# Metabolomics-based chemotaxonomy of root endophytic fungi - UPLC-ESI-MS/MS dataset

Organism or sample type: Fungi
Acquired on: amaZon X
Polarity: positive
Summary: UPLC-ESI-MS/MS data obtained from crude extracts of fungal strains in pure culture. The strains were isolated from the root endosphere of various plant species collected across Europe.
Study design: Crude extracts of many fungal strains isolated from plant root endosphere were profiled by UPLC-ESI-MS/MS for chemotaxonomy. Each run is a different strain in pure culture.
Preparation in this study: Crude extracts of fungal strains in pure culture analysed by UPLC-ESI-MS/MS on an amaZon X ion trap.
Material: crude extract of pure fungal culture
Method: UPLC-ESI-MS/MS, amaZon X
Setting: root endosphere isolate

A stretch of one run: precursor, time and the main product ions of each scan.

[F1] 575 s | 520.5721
184.033   100; 502.311   88; 503.348   15; 504.284   9

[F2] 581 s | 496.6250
236.109   11; 478.348   100; 479.311   31; 480.294   5

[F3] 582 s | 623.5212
369.112   45; 371.096   7; 405.057   8; 423.174   100; 424.103   13; 441.335   11; 442.193   7; 456.387   7; 477.192   38; 489.209   7; 495.250   24; 496.112   12; 497.124   12; 551.103   55; 551.251   16; 552.222   10; 561.199   8; 569.156   83; 570.158   19; 578.642   7; 586.003   6; 586.228   7; 599.304   7; 601.553   7; 604.249   10; 605.140   10; 606.189   8; 607.207   22

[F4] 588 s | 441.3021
165.114   8; 173.081   7; 227.067   14; 271.041   9; 277.160   37; 279.146   7; 283.117   37; 284.197   22; 285.132   12; 286.126   6; 287.165   8; 295.164   7; 297.145   8; 311.154   11; 313.282   7; 321.180   18; 339.149   18; 351.166   6; 365.201   7; 367.199   7; 383.212   34; 384.218   7; 395.269   34; 405.237   18; 406.242   8; 422.447   7; 423.237   100; 424.248   25

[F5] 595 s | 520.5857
177.016   6; 184.039   36; 295.167   8; 319.186   22; 356.250   5; 357.155   7; 392.181   4; 393.221   4; 444.268   4; 448.352   20; 455.191   5; 457.241   5; 483.236   9; 485.342   5; 501.254   13; 502.300   100; 503.277   39; 504.255   12; 511.262   5

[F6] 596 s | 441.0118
173.111   5; 186.164   5; 208.166   5; 251.075   15; 265.160   8; 267.102   14; 283.171   26; 285.200   11; 286.128   6; 310.272   26; 311.251   19; 321.111   6; 327.180   6; 365.214   8; 377.166   16; 378.205   5; 379.136   5; 382.103   5; 383.197   13; 393.254   10; 395.297   21; 403.123   7; 405.266   24; 409.211   15; 421.224   36; 422.339   59; 423.270   100; 424.267   21

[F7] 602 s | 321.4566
109.124   8; 145.073   8; 149.167   5; 159.087   7; 167.120   8; 173.099   5; 179.159   100; 180.106   11; 185.048   6; 187.133   9; 201.121   5; 205.157   4; 215.057   4; 235.151   7; 247.145   6; 253.106   10; 261.199   9; 265.144   61; 266.151   6; 275.304   6; 279.223   4; 303.218   59; 304.251   6

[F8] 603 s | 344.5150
102.135   85; 116.001   12; 120.120   100; 177.053   7; 226.928   19; 229.123   10; 244.949   54; 249.022   7; 262.936   7; 271.210   13; 274.834   7; 282.311   9; 285.022   8; 286.209   9; 288.272   11; 300.294   96; 300.867   9; 301.357   51; 308.209   8; 309.132   7; 319.834   8; 321.366   17; 322.116   9; 325.172   14; 326.222   7; 327.057   17; 327.212   19; 333.096   9

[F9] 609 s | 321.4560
109.046   8; 123.065   16; 133.081   6; 135.137   9; 139.090   6; 147.119   7; 159.061   8; 161.156   10; 165.100   8; 167.204   7; 173.116   6; 179.113   100; 180.114   11; 187.173   7; 191.133   8; 205.127   11; 215.144   6; 219.094   6; 233.167   6; 247.074   8; 253.151   12; 261.217   20; 263.189   6; 265.171   79; 266.118   16; 285.167   10; 303.178   69; 304.196   15

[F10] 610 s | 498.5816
236.151   7; 479.314   15; 480.330   100; 481.323   29

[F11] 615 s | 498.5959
236.153   10; 480.358   100; 481.316   31; 482.310   5

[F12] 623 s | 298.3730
123.116   9; 128.053   6; 141.991   5; 158.187   21; 165.115   8; 185.919   18; 200.009   14; 226.113   16; 252.147   8; 252.931   22; 260.240   6; 261.120   20; 270.303   10; 278.166   100; 279.291   44; 281.282   16

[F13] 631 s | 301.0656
167.897   25; 187.006   61; 199.091   21; 199.928   26; 209.022   23; 217.826   22; 218.961   48; 220.164   42; 220.960   23; 226.866   28; 245.145   45; 254.124   25; 255.034   35; 263.257   58; 269.053   46; 270.837   33; 275.147   19; 276.842   25; 279.196   40; 280.982   100; 281.246   41; 282.057   68; 282.271   36; 283.230   61; 296.115   24

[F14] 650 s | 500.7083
236.155   13; 482.357   100; 483.414   28; 484.351   5; 485.273   14

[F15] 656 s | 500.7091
236.165   8; 419.250   11; 481.400   5; 482.372   100; 483.354   23; 484.279   6; 485.276   9

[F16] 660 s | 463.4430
215.033   13; 243.138   8; 255.147   22; 337.177   100; 338.206   13; 345.961   10; 362.164   10; 369.928   9; 377.169   27; 384.266   14; 390.235   9; 407.228   8; 416.241   10; 418.231   11; 419.240   29; 425.377   12; 434.249   11; 440.918   7; 443.485   22; 444.149   15; 444.331   12; 444.969   7; 445.283   20; 446.235   42; 447.156   12; 447.337   15; 451.092   8; 461.361   7

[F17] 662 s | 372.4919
120.071   11; 165.072   6; 178.085   4; 184.812   5; 215.154   4; 231.959   4; 258.968   12; 282.054   4; 283.168   8; 296.239   6; 311.244   7; 325.217   5; 326.157   7; 328.335   12; 329.350   6; 335.277   24; 336.226   8; 343.387   4; 347.721   11; 349.709   6; 352.904   9; 353.279   100; 354.227   27; 354.986   14; 365.860   4; 367.241   4; 368.147   4

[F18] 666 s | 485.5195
197.071   7; 359.161   7; 389.259   4; 424.202   7; 425.268   100; 426.225   27; 438.984   4; 439.355   4; 441.302   7; 442.134   4; 466.234   14; 467.244   15; 468.231   9; 469.253   4

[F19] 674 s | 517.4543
186.772   21; 236.990   20; 257.164   23; 259.116   20; 308.380   17; 318.178   19; 319.211   16; 321.136   31; 334.178   17; 349.071   25; 358.286   18; 379.337   20; 384.274   15; 401.804   32; 404.178   15; 411.014   25; 417.678   15; 418.428   14; 431.709   22; 441.004   20; 455.234   17; 459.085   21; 471.255   24; 498.409   52; 499.041   24; 499.325   100; 500.511   38; 505.995   26

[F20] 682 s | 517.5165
237.088   28; 238.126   17; 260.111   78; 278.049   43; 306.081   31; 307.038   18; 309.096   37; 313.217   18; 321.160   36; 330.039   25; 349.190   17; 374.049   23; 420.055   45; 454.183   16; 455.218   16; 456.264   45; 457.204   28; 458.066   22; 459.359   28; 460.001   18; 482.320   29; 487.221   19; 497.355   37; 498.308   92; 499.254   100; 500.210   77; 501.317   23; 515.986   27

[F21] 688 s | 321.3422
109.122   6; 119.131   5; 123.103   18; 133.100   6; 145.131   7; 147.100   7; 161.183   6; 167.172   10; 173.165   4; 177.135   5; 179.135   100; 180.161   8; 187.142   8; 191.138   5; 193.107   4; 205.149   7; 233.146   5; 235.128   7; 247.183   5; 253.188   10; 261.207   16; 265.177   67; 266.150   11; 275.213   7; 279.204   5; 285.224   7; 303.190   69; 304.192   11

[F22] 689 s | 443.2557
162.928   10; 184.103   11; 255.157   10; 283.105   14; 285.121   10; 301.120   17; 315.175   59; 325.217   17; 333.165   12; 342.175   10; 363.294   14; 375.181   17; 379.082   29; 381.125   12; 397.264   42; 398.258   10; 405.130   14; 406.232   11; 407.169   91; 408.249   24; 410.254   11; 413.221   11; 421.348   11; 422.158   12; 423.214   98; 424.243   43; 425.305   100; 426.257   60

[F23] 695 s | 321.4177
109.073   9; 119.090   8; 123.126   15; 135.094   8; 149.017   6; 159.194   6; 163.178   6; 165.179   10; 167.145   6; 175.113   8; 179.144   92; 180.059   7; 187.149   15; 191.121   6; 193.107   6; 201.246   6; 205.125   10; 207.128   7; 247.241   9; 253.129   32; 261.168   19; 262.009   6; 265.176   100; 266.193   14; 285.263   7; 297.776   8; 303.203   69; 304.111   8

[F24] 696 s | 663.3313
218.106   13; 336.155   73; 337.129   12; 354.203   7; 449.235   34; 450.216   7; 481.176   7; 549.241   100; 550.244   22; 551.296   9; 607.323   8; 645.341   4

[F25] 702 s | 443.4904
261.081   22; 279.039   5; 285.345   4; 334.897   5; 335.278   4; 345.174   5; 359.372   4; 381.326   5; 391.270   8; 407.302   9; 408.769   8; 409.279   100; 410.264   4; 423.340   7; 424.363   26; 425.288   30; 426.303   16; 426.517   6; 427.299   26; 428.982   5

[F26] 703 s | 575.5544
251.239   25; 326.183   28; 332.095   90; 333.102   47; 334.104   24; 335.115   58; 341.216   24; 393.212   29; 411.267   35; 431.269   41; 449.221   34; 455.259   55; 477.153   85; 487.279   35; 514.362   34; 516.320   27; 529.152   28; 530.174   28; 531.129   25; 538.245   34; 539.284   25; 541.280   33; 543.475   24; 545.233   33; 556.328   93; 557.341   90; 558.293   100; 559.298   75

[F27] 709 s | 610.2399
328.035   4; 330.096   21; 331.134   5; 332.124   100; 333.107   27; 361.277   5

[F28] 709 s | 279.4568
107.135   16; 109.112   50; 121.139   14; 123.165   64; 131.092   16; 135.083   23; 137.124   25; 145.129   12; 147.064   24; 149.078   26; 151.172   21; 153.052   19; 159.116   18; 163.158   13; 173.127   25; 177.107   18; 179.201   13; 187.154   26; 195.135   25; 201.131   25; 205.168   19; 209.193   27; 219.135   11; 223.074   43; 237.147   12; 243.205   75; 261.174   100; 262.185   14

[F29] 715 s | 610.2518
271.087   4; 290.147   9; 307.062   7; 330.109   13; 332.142   63; 333.142   19; 361.238   100; 362.252   19; 382.170   7; 441.118   5; 549.146   7; 570.185   4; 574.261   4; 590.259   8; 592.192   7; 593.278   5

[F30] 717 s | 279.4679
109.901   15; 116.986   21; 119.151   38; 123.138   97; 133.082   27; 135.015   17; 137.093   17; 148.178   28; 149.092   27; 151.119   63; 159.194   38; 161.118   33; 165.084   28; 166.010   29; 173.108   30; 177.084   37; 187.064   27; 191.145   31; 195.073   53; 205.112   19; 209.118   25; 223.163   20; 224.115   22; 237.131   25; 243.123   73; 244.237   16; 261.205   100; 270.075   26

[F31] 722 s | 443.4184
157.065   8; 161.106   5; 222.051   5; 261.084   16; 285.205   6; 295.179   9; 303.258   12; 317.073   10; 322.371   16; 343.282   11; 344.173   6; 357.189   8; 359.175   6; 365.397   7; 378.275   5; 379.345   7; 380.311   5; 395.432   9; 397.324   7; 405.302   8; 407.283   23; 408.299   9; 413.374   21; 423.307   100; 423.942   7; 424.340   52; 425.287   61; 426.266   16

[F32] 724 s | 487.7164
263.164   12; 305.105   18; 335.103   15; 343.207   30; 344.243   28; 359.142   21; 373.259   11; 375.243   71; 377.260   27; 410.462   13; 425.139   14; 426.302   11; 427.262   21; 428.039   12; 441.344   15; 442.293   11; 443.302   38; 445.112   12; 446.341   10; 451.334   16; 462.676   12; 464.894   10; 468.428   62; 469.325   100; 470.343   45; 471.306   28; 478.359   14; 478.774   10

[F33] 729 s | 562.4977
238.052   6; 252.012   9; 304.006   7; 306.133   9; 307.133   4; 308.117   100; 309.068   13; 328.210   4; 329.083   5; 355.309   5; 406.238   11

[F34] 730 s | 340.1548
102.077   66; 123.121   5; 137.025   4; 169.007   6; 193.095   5; 211.251   7; 221.210   9; 279.147   4; 302.196   6; 303.251   17; 312.182   12; 320.190   50; 321.187   100; 322.153   8; 322.345   12

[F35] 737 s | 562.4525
193.055   16; 196.016   18; 209.986   17; 238.087   11; 251.136   6; 252.044   7; 301.214   9; 306.110   9; 307.175   6; 308.093   100; 309.083   21; 310.167   15; 311.157   7; 313.204   12; 329.173   63; 330.168   9; 335.201   28; 443.193   8; 457.253   7; 503.136   9; 504.201   8; 515.150   11; 517.127   9; 518.265   8; 527.365   6; 543.319   8; 544.231   8; 545.221   10

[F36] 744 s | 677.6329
282.209   25; 333.198   28; 334.062   25; 335.125   38; 345.118   45; 346.214   41; 347.138   41; 396.272   80; 419.167   29; 481.274   39; 513.259   33; 531.284   25; 563.254   34; 587.327   28; 597.218   53; 615.362   36; 631.371   73; 632.371   50; 633.330   38; 639.400   37; 641.312   72; 647.317   30; 656.273   33; 657.354   99; 658.019   34; 658.338   100; 659.342   70; 660.309   43

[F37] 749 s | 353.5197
143.115   7; 181.051   5; 238.084   19; 242.835   14; 259.178   9; 277.116   4; 293.078   49; 319.272   30; 320.212   8; 322.369   7; 323.365   19; 332.834   15; 334.121   100; 335.113   8

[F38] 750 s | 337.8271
171.002   12; 185.003   12; 189.027   6; 191.064   4; 199.008   6; 210.992   4; 223.134   9; 225.043   15; 227.010   5; 238.999   12; 240.996   4; 303.216   19; 321.208   100

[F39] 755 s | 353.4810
238.023   4; 255.142   9; 255.928   9; 278.042   8; 285.139   6; 296.897   5; 307.176   6; 317.233   9; 319.272   5; 323.225   6; 324.277   5; 325.033   4; 331.747   6; 332.710   4; 334.149   100; 335.253   22; 337.366   4

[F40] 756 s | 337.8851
170.987   33; 174.969   15; 181.048   15; 185.025   44; 188.987   32; 195.002   15; 198.999   30; 202.988   16; 209.041   20; 211.006   17; 212.987   27; 225.009   88; 226.008   14; 227.012   18; 228.961   10; 233.050   13; 235.031   16; 237.018   13; 239.003   100; 240.981   16; 251.059   13; 253.024   41; 265.032   14; 267.018   14; 279.009   11; 281.037   10; 319.137   18; 321.203   59

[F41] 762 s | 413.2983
142.052   9; 157.080   9; 162.140   12; 163.170   18; 183.066   8; 190.134   28; 191.056   16; 207.200   9; 211.084   12; 212.222   25; 213.041   11; 240.246   36; 244.296   9; 253.141   13; 267.123   8; 281.159   10; 283.200   21; 284.177   53; 285.201   12; 290.140   9; 334.174   9; 365.213   9; 377.111   13; 383.353   15; 393.307   100; 394.326   72; 395.315   51; 396.322   18

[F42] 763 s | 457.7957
212.252   31; 270.110   8; 315.111   6; 366.419   100; 367.452   26; 376.113   6; 413.309   5; 421.270   5; 423.329   6; 438.348   10; 439.331   14; 440.303   7

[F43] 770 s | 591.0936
255.054   15; 256.077   5; 271.004   8; 341.167   6; 359.153   26; 360.153   5; 411.336   100; 412.336   27; 429.349   18; 553.351   71; 554.358   17; 555.389   5; 571.345   8; 572.369   8; 573.149   5; 589.388   17

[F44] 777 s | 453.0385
279.218   8; 281.154   5; 283.192   5; 295.188   36; 297.125   7; 309.202   100; 311.204   13; 323.189   6; 325.180   63; 337.197   5; 408.190   6; 410.332   27; 411.244   93; 412.196   8; 413.226   95; 431.208   13; 431.870   14; 432.185   24; 432.750   25; 433.091   17; 433.911   12; 434.427   14; 435.280   11; 449.043   6; 449.684   7; 450.245   11; 450.822   8; 451.442   10

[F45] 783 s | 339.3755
167.138   4; 171.157   7; 185.160   5; 199.144   6; 205.151   5; 209.191   5; 213.204   7; 223.248   5; 227.168   5; 241.247   12; 255.228   8; 269.252   7; 283.223   5; 303.331   34; 304.324   8; 321.274   100; 322.245   16

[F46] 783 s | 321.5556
109.130   7; 111.113   7; 121.108   9; 123.149   4; 125.092   6; 135.067   8; 137.103   7; 149.092   11; 150.994   4; 163.171   7; 177.026   6; 179.149   21; 221.102   5; 233.235   8; 247.164   6; 265.132   13; 303.317   100; 304.248   20

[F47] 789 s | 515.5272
395.289   100; 396.311   22; 435.312   26

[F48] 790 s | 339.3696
126.898   4; 177.155   5; 185.042   6; 213.225   5; 227.036   9; 255.171   5; 279.115   4; 303.196   30; 319.256   4; 321.255   100

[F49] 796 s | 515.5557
347.329   6; 395.300   100; 396.282   19; 435.267   28; 436.279   5

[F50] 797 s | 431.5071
132.115   9; 150.964   18; 151.133   16; 160.040   15; 231.022   9; 257.105   9; 268.147   11; 296.111   10; 303.219   100; 304.079   11; 309.196   10; 311.366   28; 312.241   9; 327.366   11; 345.250   14; 367.898   11; 387.194   18; 390.054   10; 393.348   19; 395.259   16; 398.365   10; 403.211   11; 411.180   31; 412.256   65; 413.230   51; 414.324   39; 415.298   25; 422.272   12

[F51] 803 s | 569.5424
275.220   6; 287.166   20; 363.208   4; 387.738   11; 388.232   26; 388.736   12; 389.237   8; 489.284   11; 491.242   100; 523.429   7; 533.284   5; 549.438   4; 550.468   6; 551.022   7; 551.383   12; 551.851   4; 552.410   10; 553.417   7
